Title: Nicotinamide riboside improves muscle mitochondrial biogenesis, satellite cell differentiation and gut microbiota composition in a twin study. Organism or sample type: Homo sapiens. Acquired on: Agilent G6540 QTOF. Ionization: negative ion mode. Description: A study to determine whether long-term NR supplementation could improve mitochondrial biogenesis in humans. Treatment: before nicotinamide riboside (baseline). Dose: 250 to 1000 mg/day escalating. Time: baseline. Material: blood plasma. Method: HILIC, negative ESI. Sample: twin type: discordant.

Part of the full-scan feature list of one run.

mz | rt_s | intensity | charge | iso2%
440.996 | 167 | 1.4e3 | - | -
370.997 | 168 | 1.3e3 | - | -
423.001 | 169 | 1.3e3 | - | -
406.995 | 170 | 1.3e3 | - | -
194.989 | 171 | 1.6e3 | - | -
490.996 | 176 | 1.3e3 | - | -
350.993 | 183 | 1.5e3 | - | -
186.104 | 186 | 1.4e3 | - | -
440.995 | 186 | 1.3e3 | - | -
374.991 | 187 | 1.4e3 | - | -
196.947 | 189 | 1.4e3 | - | -
632.728 | 190 | 2.4e3 | - | -
550.765 | 190 | 1.3e3 | - | -
634.726 | 190 | 1.3e3 | - | -
548.767 | 190 | 2.5e3 | - | -
884.611 | 190 | 2.4e3 | 1 | 68
800.651 | 190 | 2.2e3 | 1 | 74
1054.531 | 190 | 1.4e3 | 1 | 31
1138.494 | 190 | 1.3e3 | - | -
464.805 | 191 | 2.1e3 | - | -
968.573 | 191 | 1.6e3 | 1 | 103
1306.414 | 191 | 1.3e3 | - | -
716.689 | 192 | 2.0e3 | 1 | -
296.883 | 193 | 4.8e3 | - | -
380.844 | 193 | 3.8e3 | - | -
212.921 | 193 | 1.8e3 | - | -
298.881 | 193 | 1.3e3 | - | -
128.960 | 194 | 2.9e4 | 1 | 8
118.931 | 195 | 2.4e3 | - | -
1004.080 | 197 | 1.6e3 | - | -
112.896 | 197 | 1.4e3 | - | -
1002.086 | 197 | 1.4e3 | - | -
1006.082 | 197 | 1.4e3 | - | -
110.899 | 203 | 4.7e3 | - | -
482.996 | 203 | 1.5e3 | - | -
955.976 | 203 | 1.5e3 | 1 | 43
334.695 | 203 | 1.5e3 | - | -
344.990 | 203 | 1.3e3 | - | -
108.902 | 204 | 6.7e3 | - | -
550.997 | 204 | 1.4e3 | - | -
194.989 | 204 | 1.4e3 | - | -
504.997 | 204 | 1.3e3 | - | -
306.999 | 204 | 1.3e3 | - | -
92.928 | 205 | 2.8e3 | - | -
332.697 | 205 | 1.9e3 | - | -
132.868 | 205 | 1.6e3 | - | -
406.994 | 205 | 1.4e3 | - | -
134.866 | 205 | 1.9e3 | - | -
258.764 | 205 | 1.5e3 | - | -
358.996 | 206 | 1.7e3 | - | -
1004.079 | 206 | 1.4e3 | - | -
302.991 | 206 | 1.3e3 | - | -
522.999 | 206 | 1.3e3 | - | -
334.991 | 206 | 1.3e3 | - | -
340.999 | 206 | 1.3e3 | - | -
434.996 | 206 | 1.4e3 | - | -
350.994 | 206 | 1.3e3 | - | -
94.925 | 208 | 1.9e3 | - | -
466.996 | 208 | 1.4e3 | - | -
537.002 | 208 | 1.3e3 | - | -
264.993 | 209 | 1.8e3 | - | -
620.999 | 209 | 1.4e3 | - | -
314.991 | 210 | 1.5e3 | - | -
344.986 | 216 | 1.3e3 | - | -
376.990 | 216 | 1.4e3 | - | -
452.996 | 217 | 1.5e3 | - | -
390.998 | 219 | 1.5e3 | - | -
318.988 | 219 | 1.3e3 | - | -
432.998 | 219 | 1.5e3 | - | -
340.998 | 220 | 1.3e3 | - | -
465.000 | 220 | 1.4e3 | - | -
473.000 | 220 | 1.3e3 | - | -
368.993 | 222 | 1.6e3 | - | -
356.995 | 222 | 1.5e3 | - | -
300.993 | 222 | 1.4e3 | - | -
440.996 | 223 | 1.5e3 | - | -
486.996 | 223 | 1.3e3 | - | -
243.063 | 224 | 4.1e3 | 1 | -
268.986 | 228 | 1.6e3 | - | -
344.984 | 228 | 1.5e3 | - | -
350.993 | 230 | 1.4e3 | - | -
423.002 | 230 | 1.3e3 | - | -
244.988 | 230 | 1.6e3 | - | -
326.991 | 231 | 1.6e3 | - | -
276.993 | 231 | 1.7e3 | - | -
68.996 | 233 | 3.8e3 | - | -
967.005 | 233 | 1.7e3 | - | -
454.996 | 233 | 1.3e3 | - | -
226.994 | 234 | 1.3e3 | - | -
218.988 | 237 | 1.5e3 | - | -
344.987 | 237 | 1.3e3 | - | -
450.991 | 241 | 1.3e3 | - | -
391.000 | 241 | 1.5e3 | - | -
264.993 | 242 | 1.8e3 | - | -
438.996 | 242 | 1.3e3 | - | -
472.998 | 242 | 1.3e3 | - | -
499.003 | 242 | 1.3e3 | - | -
244.989 | 244 | 1.4e3 | - | -
162.983 | 245 | 1.5e3 | - | -
144.992 | 249 | 1.6e3 | - | -
244.987 | 249 | 1.8e3 | - | -
308.998 | 250 | 1.5e3 | - | -
456.995 | 250 | 1.3e3 | - | -
368.990 | 250 | 1.3e3 | - | -
390.998 | 251 | 1.3e3 | - | -
346.994 | 252 | 1.3e3 | - | -
203.083 | 252 | 2.1e3 | - | -
358.996 | 252 | 1.6e3 | - | -
613.002 | 253 | 1.3e3 | - | -
434.996 | 254 | 1.4e3 | - | -
314.990 | 255 | 1.3e3 | - | -
382.997 | 258 | 1.4e3 | - | -
194.989 | 259 | 1.9e3 | - | -
324.993 | 259 | 1.4e3 | - | -
452.996 | 260 | 1.3e3 | - | -
400.993 | 261 | 1.3e3 | - | -
318.985 | 263 | 1.3e3 | - | -
376.991 | 264 | 1.4e3 | - | -
356.998 | 264 | 1.3e3 | - | -
276.993 | 266 | 1.5e3 | - | -
294.986 | 268 | 1.7e3 | - | -
432.992 | 268 | 1.3e3 | - | -
128.035 | 268 | 4.1e3 | - | -
91.004 | 269 | 8.6e3 | - | -
588.898 | 275 | 4.8e3 | 1 | 7
112.986 | 276 | 4.9e4 | 1 | 1
248.961 | 276 | 1.4e4 | 1 | -
316.948 | 276 | 1.0e4 | 1 | 4
384.936 | 277 | 7.2e3 | 1 | 5
180.973 | 277 | 7.0e3 | 1 | -
452.923 | 277 | 6.6e3 | 1 | 7
520.911 | 277 | 5.7e3 | - | -
860.848 | 280 | 2.0e3 | - | -
1132.797 | 280 | 1.6e3 | - | -
656.885 | 281 | 3.0e3 | 1 | -
792.860 | 281 | 2.7e3 | 1 | -
1064.811 | 281 | 1.5e3 | - | -
724.872 | 282 | 2.6e3 | 1 | -
996.822 | 282 | 1.7e3 | - | -
928.835 | 283 | 2.0e3 | 1 | -
406.995 | 284 | 1.3e3 | - | -
167.021 | 296 | 1.2e4 | 1 | -
335.049 | 296 | 6.4e3 | - | -
357.031 | 297 | 4.1e3 | - | -
358.995 | 301 | 1.3e3 | - | -
344.986 | 301 | 1.3e3 | - | -
248.961 | 301 | 5.7e3 | - | -
180.974 | 301 | 2.2e3 | - | -
326.991 | 302 | 1.5e3 | - | -
376.989 | 302 | 1.5e3 | - | -
308.998 | 303 | 1.3e3 | - | -
325.055 | 314 | 1.4e3 | - | -
194.989 | 315 | 2.0e3 | - | -
367.106 | 315 | 7.0e3 | 1 | -
360.131 | 315 | 2.0e3 | - | -
316.041 | 315 | 1.6e3 | - | -
248.054 | 315 | 1.3e3 | - | -
458.991 | 315 | 1.3e3 | - | -
308.998 | 316 | 1.6e3 | - | -
326.990 | 316 | 1.6e3 | - | -
130.992 | 317 | 1.3e3 | - | -
376.990 | 318 | 1.4e3 | - | -
112.986 | 318 | 5.4e4 | 1 | -
119.035 | 318 | 4.6e3 | - | -
294.986 | 318 | 1.7e3 | - | -
408.992 | 318 | 1.6e3 | - | -
59.014 | 319 | 1.5e3 | - | -
216.036 | 319 | 1.5e3 | - | -
293.049 | 319 | 3.3e4 | 1 | 3
105.019 | 319 | 1.6e3 | - | -
113.024 | 320 | 2.2e3 | - | -
215.033 | 321 | 1.8e4 | - | -
225.062 | 321 | 1.7e4 | 1 | -
217.030 | 321 | 6.7e3 | - | -
244.988 | 321 | 2.0e3 | - | -
84.009 | 321 | 1.9e3 | - | -
341.000 | 321 | 1.3e3 | - | -
179.056 | 321 | 3.4e4 | 1 | -
161.046 | 321 | 4.2e3 | - | -
94.995 | 321 | 1.3e3 | - | -
473.000 | 321 | 1.3e3 | - | -
264.073 | 322 | 3.1e3 | - | -
144.992 | 322 | 2.8e3 | - | -
275.059 | 322 | 1.5e3 | - | -
276.993 | 324 | 2.0e3 | - | -
226.996 | 324 | 1.4e3 | - | -
358.995 | 324 | 1.5e3 | - | -
292.991 | 325 | 1.3e3 | - | -
89.024 | 326 | 5.9e3 | - | -
162.983 | 326 | 2.7e3 | - | -
386.993 | 326 | 1.3e3 | - | -
366.110 | 326 | 1.8e3 | - | -
143.035 | 327 | 1.8e3 | - | -
344.984 | 327 | 1.5e3 | - | -
124.007 | 330 | 7.6e3 | - | -
271.004 | 330 | 3.5e3 | - | -
564.996 | 330 | 1.3e3 | - | -
259.983 | 331 | 1.8e3 | - | -
338.991 | 332 | 1.3e3 | - | -
180.974 | 338 | 1.8e3 | - | -
